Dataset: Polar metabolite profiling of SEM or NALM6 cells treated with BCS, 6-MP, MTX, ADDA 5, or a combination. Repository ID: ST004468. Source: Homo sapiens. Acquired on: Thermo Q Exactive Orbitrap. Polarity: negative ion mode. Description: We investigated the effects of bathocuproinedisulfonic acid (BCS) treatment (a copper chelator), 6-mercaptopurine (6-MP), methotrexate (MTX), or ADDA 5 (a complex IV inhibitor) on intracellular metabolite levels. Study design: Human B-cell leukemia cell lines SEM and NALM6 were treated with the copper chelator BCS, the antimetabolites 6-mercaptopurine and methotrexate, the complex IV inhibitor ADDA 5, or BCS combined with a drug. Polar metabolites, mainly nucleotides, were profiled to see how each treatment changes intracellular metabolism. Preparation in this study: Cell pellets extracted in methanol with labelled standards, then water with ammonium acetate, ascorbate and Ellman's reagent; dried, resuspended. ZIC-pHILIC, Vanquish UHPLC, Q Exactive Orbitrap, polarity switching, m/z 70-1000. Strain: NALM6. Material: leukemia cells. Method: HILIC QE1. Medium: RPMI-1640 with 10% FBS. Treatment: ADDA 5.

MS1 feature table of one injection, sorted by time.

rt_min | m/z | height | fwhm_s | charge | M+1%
6.21 | 537.010 | 1.9e6 | 4 | 1 | 29
6.21 | 274.057 | 1.8e6 | 4 | 1 | 11
6.21 | 291.009 | 1.7e6 | 2 | 1 | 24
6.21 | 350.993 | 1.6e6 | 5 | - | -
6.21 | 287.041 | 1.4e6 | 4 | 1 | 13
6.21 | 432.062 | 1.2e6 | 4 | 1 | 31
6.21 | 333.047 | 1.1e6 | 3 | - | -
6.21 | 260.993 | 1.1e6 | 4 | - | -
6.21 | 413.067 | 1.1e6 | 4 | - | -
6.21 | 305.052 | 1.0e6 | 4 | - | -
6.21 | 465.070 | 9.1e5 | 3 | - | -
6.21 | 277.009 | 9.1e5 | 8 | - | -
6.21 | 409.044 | 8.7e5 | 4 | - | -
6.21 | 345.028 | 8.6e5 | 4 | - | -
6.21 | 229.016 | 7.8e5 | 4 | - | -
6.21 | 353.009 | 7.7e5 | 3 | - | -
6.21 | 377.054 | 7.6e5 | 3 | - | -
6.21 | 334.047 | 7.2e5 | 4 | - | -
6.21 | 348.030 | 7.1e5 | 4 | - | -
6.21 | 303.084 | 6.7e5 | 4 | - | -
6.21 | 447.060 | 6.6e5 | 3 | - | -
6.21 | 229.987 | 6.6e5 | 8 | - | -
6.21 | 256.047 | 6.6e5 | 3 | - | -
6.21 | 291.053 | 6.4e5 | 4 | - | -
6.21 | 261.043 | 6.4e5 | 6 | - | -
6.21 | 269.078 | 6.1e5 | 4 | - | -
6.21 | 327.959 | 5.8e5 | 3 | - | -
6.21 | 263.041 | 5.7e5 | 4 | - | -
6.21 | 229.959 | 5.6e5 | 4 | - | -
6.21 | 319.048 | 5.6e5 | 4 | - | -
6.21 | 261.010 | 5.2e5 | 4 | - | -
6.21 | 293.176 | 5.1e5 | 4 | - | -
6.21 | 246.023 | 5.1e5 | 4 | - | -
6.21 | 412.958 | 4.9e5 | 4 | - | -
6.21 | 280.069 | 4.8e5 | 4 | - | -
6.21 | 336.021 | 4.7e5 | 4 | - | -
6.21 | 289.057 | 4.6e5 | 3 | - | -
6.21 | 235.046 | 4.5e5 | 4 | - | -
6.21 | 509.015 | 4.1e5 | 4 | - | -
6.23 | 452.042 | 1.0e6 | 4 | - | -
6.23 | 571.016 | 4.2e5 | 5 | - | -
6.26 | 254.016 | 1.1e6 | 7 | - | -
6.26 | 279.036 | 4.6e5 | 6 | - | -
6.29 | 146.046 | 4.2e6 | 16 | - | -
6.29 | 112.988 | 3.0e6 | 24 | - | -
6.29 | 117.019 | 2.8e6 | 21 | - | -
6.29 | 71.014 | 2.3e6 | 11 | - | -
6.29 | 277.038 | 1.3e6 | 8 | - | -
6.29 | 133.014 | 1.1e6 | 10 | - | -
6.29 | 76.012 | 9.6e5 | 6 | - | -
6.29 | 255.063 | 9.5e5 | 7 | - | -
6.29 | 297.047 | 7.8e5 | 4 | - | -
6.29 | 236.005 | 5.5e5 | 4 | - | -
6.29 | 353.037 | 4.2e5 | 5 | - | -
6.37 | 228.013 | 3.8e6 | 6 | - | -
6.37 | 269.040 | 2.0e6 | 8 | - | -
6.37 | 555.021 | 1.3e6 | 6 | - | -
6.37 | 126.986 | 8.0e5 | 11 | - | -
6.37 | 151.051 | 6.9e5 | 14 | - | -
6.37 | 105.022 | 5.8e5 | 14 | - | -
6.37 | 280.069 | 5.1e5 | 6 | - | -
6.37 | 277.000 | 4.4e5 | 10 | - | -
6.37 | 342.095 | 4.2e5 | 9 | - | -
6.39 | 89.025 | 5.7e6 | 10 | - | -
6.39 | 114.056 | 4.5e6 | 10 | - | -
6.39 | 198.990 | 3.0e6 | 24 | - | -
6.39 | 230.011 | 2.9e6 | 8 | - | -
6.39 | 130.023 | 2.8e6 | 11 | - | -
6.39 | 207.051 | 2.6e6 | 19 | - | -
6.39 | 199.983 | 2.1e6 | 24 | - | -
6.39 | 241.021 | 1.5e6 | 6 | - | -
6.39 | 142.015 | 1.4e6 | 21 | - | -
6.39 | 120.999 | 1.3e6 | 10 | - | -
6.39 | 139.999 | 1.3e6 | 13 | - | -
6.39 | 123.009 | 9.4e5 | 24 | - | -
6.39 | 150.002 | 9.2e5 | 10 | - | -
6.39 | 165.997 | 9.1e5 | 13 | - | -
6.39 | 155.046 | 7.8e5 | 14 | - | -
6.39 | 129.031 | 7.5e5 | 24 | - | -
6.39 | 187.098 | 7.3e5 | 8 | - | -
6.39 | 165.067 | 7.0e5 | 14 | - | -
6.39 | 169.014 | 6.7e5 | 14 | - | -
6.39 | 116.035 | 6.7e5 | 30 | - | -
6.39 | 193.036 | 6.6e5 | 16 | - | -
6.39 | 197.031 | 5.4e5 | 5 | - | -
6.39 | 245.078 | 5.4e5 | 10 | - | -
6.39 | 234.034 | 5.2e5 | 8 | - | -
6.39 | 134.047 | 5.0e5 | 11 | - | -
6.39 | 154.963 | 4.7e5 | 8 | - | -
6.39 | 273.073 | 4.3e5 | 8 | - | -
6.42 | 518.964 | 6.6e6 | 9 | 1 | 28
6.42 | 275.022 | 5.2e6 | 8 | 1 | 6
6.42 | 123.999 | 4.1e6 | 10 | - | -
6.42 | 231.051 | 3.8e6 | 10 | - | -
6.42 | 180.067 | 3.3e6 | 13 | 1 | 12
6.42 | 119.035 | 3.1e6 | 10 | - | -
6.42 | 127.004 | 3.0e6 | 24 | - | -
6.42 | 293.052 | 2.7e6 | 10 | - | -
6.42 | 188.025 | 2.6e6 | 8 | - | -
6.42 | 304.068 | 2.4e6 | 8 | 1 | 18
6.42 | 265.057 | 1.4e6 | 10 | - | -
6.42 | 83.014 | 1.3e6 | 14 | - | -
6.42 | 272.003 | 1.2e6 | 8 | - | -
6.42 | 485.080 | 1.2e6 | 10 | 1 | 17
6.42 | 126.020 | 1.2e6 | 26 | - | -
6.42 | 136.041 | 1.2e6 | 24 | - | -
6.42 | 275.004 | 1.2e6 | 6 | - | -
6.42 | 203.020 | 1.1e6 | 6 | - | -
6.42 | 274.026 | 1.0e6 | 10 | - | -
6.42 | 137.036 | 1.0e6 | 24 | - | -
6.42 | 351.012 | 1.0e6 | 10 | - | -
6.42 | 72.993 | 9.5e5 | 10 | - | -
6.42 | 125.025 | 9.3e5 | 11 | - | -
6.42 | 168.013 | 9.3e5 | 21 | - | -
6.42 | 180.013 | 8.6e5 | 10 | - | -
6.42 | 523.076 | 8.4e5 | 6 | - | -
6.42 | 317.052 | 8.2e5 | 9 | - | -
6.42 | 171.041 | 7.7e5 | 10 | - | -
6.42 | 256.047 | 7.7e5 | 9 | - | -
6.42 | 292.068 | 7.6e5 | 8 | - | -
6.42 | 291.975 | 7.2e5 | 10 | - | -
6.42 | 229.959 | 7.1e5 | 10 | - | -
6.42 | 244.008 | 7.0e5 | 8 | - | -
6.42 | 272.089 | 7.0e5 | 7 | - | -
6.42 | 219.015 | 6.7e5 | 14 | - | -
6.42 | 393.050 | 6.2e5 | 5 | - | -
6.42 | 398.058 | 6.1e5 | 7 | - | -
6.42 | 453.089 | 5.7e5 | 9 | - | -
6.42 | 187.025 | 5.4e5 | 10 | - | -
6.42 | 277.995 | 4.9e5 | 11 | - | -
6.42 | 183.078 | 4.8e5 | 8 | - | -
6.42 | 184.025 | 4.8e5 | 6 | - | -
6.42 | 104.036 | 4.6e5 | 11 | - | -
6.42 | 215.068 | 4.5e5 | 8 | - | -
6.42 | 505.999 | 4.5e5 | 6 | - | -
6.42 | 139.051 | 4.4e5 | 11 | - | -
6.42 | 392.065 | 4.2e5 | 6 | - | -
6.42 | 169.062 | 4.2e5 | 6 | - | -
6.44 | 298.003 | 6.8e6 | 10 | 1 | 14
6.44 | 233.031 | 5.5e6 | 10 | - | -
6.44 | 275.997 | 4.7e6 | 10 | - | -
6.44 | 333.019 | 4.2e6 | 10 | 1 | 20
6.44 | 322.003 | 4.1e6 | 10 | 1 | 13
6.44 | 493.065 | 3.2e6 | 8 | 1 | 22
6.44 | 303.036 | 1.9e6 | 8 | - | -
6.44 | 319.988 | 1.7e6 | 10 | 1 | 33
6.44 | 397.042 | 1.3e6 | 8 | 1 | 5
6.44 | 247.046 | 1.3e6 | 10 | - | -
6.44 | 431.095 | 1.1e6 | 9 | - | -
6.44 | 381.971 | 9.8e5 | 9 | - | -
6.44 | 273.062 | 9.0e5 | 9 | - | -
6.44 | 307.970 | 8.7e5 | 9 | - | -
6.44 | 353.009 | 8.7e5 | 9 | - | -
6.44 | 324.066 | 7.1e5 | 7 | - | -
6.44 | 235.046 | 6.7e5 | 8 | - | -
6.44 | 242.177 | 6.4e5 | 6 | - | -
6.44 | 487.096 | 5.9e5 | 10 | 1 | 8
6.44 | 286.057 | 5.3e5 | 7 | - | -
6.44 | 289.057 | 4.7e5 | 9 | - | -
6.44 | 395.001 | 4.6e5 | 11 | - | -
6.45 | 111.009 | 6.0e6 | 19 | 1 | 7
6.45 | 138.020 | 5.8e6 | 22 | - | -
6.45 | 206.031 | 5.5e6 | 18 | 1 | 7
6.45 | 99.009 | 5.3e6 | 11 | - | -
6.45 | 165.041 | 5.1e6 | 18 | - | -
6.45 | 138.986 | 5.1e6 | 21 | - | -
6.45 | 141.020 | 4.9e6 | 13 | 1 | 9
6.45 | 169.992 | 4.9e6 | 21 | - | -
6.45 | 87.009 | 4.4e6 | 21 | - | -
6.45 | 85.030 | 3.8e6 | 14 | - | -
6.45 | 275.041 | 3.3e6 | 8 | 1 | 16
6.45 | 289.029 | 3.3e6 | 9 | 1 | 29
6.45 | 181.992 | 3.2e6 | 11 | - | -
6.45 | 162.041 | 3.2e6 | 13 | - | -
6.45 | 192.052 | 3.0e6 | 10 | - | -
6.45 | 106.996 | 3.0e6 | 10 | - | -
6.45 | 175.025 | 2.9e6 | 13 | - | -
6.45 | 361.023 | 2.9e6 | 6 | 1 | 12
6.45 | 363.039 | 2.6e6 | 6 | - | -
6.45 | 153.020 | 2.5e6 | 11 | - | -
6.45 | 152.989 | 2.4e6 | 21 | - | -
6.45 | 103.004 | 2.3e6 | 13 | - | -
6.45 | 172.025 | 2.3e6 | 21 | - | -
6.45 | 88.988 | 2.2e6 | 27 | - | -
6.45 | 201.041 | 2.1e6 | 13 | - | -
6.45 | 242.029 | 2.1e6 | 6 | - | -
6.45 | 118.015 | 2.1e6 | 13 | - | -
6.45 | 229.987 | 2.0e6 | 8 | - | -
6.45 | 406.993 | 1.9e6 | 5 | - | -
6.45 | 167.005 | 1.9e6 | 18 | - | -
6.45 | 110.991 | 1.7e6 | 21 | - | -
6.45 | 255.233 | 1.6e6 | 11 | 1 | 18
6.45 | 275.980 | 1.5e6 | 8 | - | -
6.45 | 215.020 | 1.5e6 | 10 | - | -
6.45 | 277.057 | 1.5e6 | 8 | - | -
6.45 | 100.041 | 1.4e6 | 21 | - | -
6.45 | 113.025 | 1.4e6 | 13 | - | -
6.45 | 227.068 | 1.3e6 | 8 | - | -
6.45 | 217.036 | 1.3e6 | 11 | - | -
6.45 | 489.008 | 1.3e6 | 9 | 1 | 22
